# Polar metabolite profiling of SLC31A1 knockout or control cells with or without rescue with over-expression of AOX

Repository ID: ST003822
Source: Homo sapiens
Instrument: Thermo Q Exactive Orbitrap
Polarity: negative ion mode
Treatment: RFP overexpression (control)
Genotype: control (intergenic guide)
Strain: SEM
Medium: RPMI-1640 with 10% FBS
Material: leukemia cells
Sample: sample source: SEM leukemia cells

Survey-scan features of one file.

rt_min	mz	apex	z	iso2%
10.62	485.080	7.7e4	-	-
10.62	263.058	7.5e4	-	-
10.62	294.055	7.1e4	-	-
10.64	531.084	9.8e4	-	-
10.65	144.031	1.1e5	-	-
10.65	262.057	1.1e5	-	-
10.65	242.176	8.8e4	-	-
10.65	244.971	8.2e4	-	-
10.65	325.042	7.5e4	-	-
10.67	217.036	1.6e6	1	-
10.67	135.025	1.6e6	-	-
10.67	128.035	1.1e6	-	-
10.67	273.025	5.3e5	1	-
10.67	157.012	4.4e5	-	-
10.67	416.041	3.2e5	-	-
10.67	459.001	1.9e5	-	-
10.67	74.001	1.7e5	-	-
10.67	153.019	1.5e5	-	-
10.67	289.033	1.4e5	-	-
10.67	511.076	1.3e5	-	-
10.67	361.042	1.1e5	-	-
10.67	374.074	1.1e5	-	-
10.67	150.002	1.1e5	-	-
10.67	439.986	9.1e4	-	-
10.67	337.059	8.4e4	-	-
10.67	468.090	8.1e4	-	-
10.67	275.013	7.9e4	-	-
10.67	478.074	7.6e4	-	-
10.69	306.052	1.5e5	-	-
10.69	457.996	1.4e5	-	-
10.70	135.025	1.7e6	-	-
10.70	311.063	1.1e6	1	-
10.70	135.071	7.8e5	-	-
10.70	112.988	7.1e5	-	-
10.70	135.037	6.4e5	-	-
10.70	307.048	6.0e5	1	-
10.70	228.997	5.8e5	-	-
10.70	279.053	5.7e5	1	-
10.70	422.993	4.1e5	-	-
10.70	452.993	2.2e5	-	-
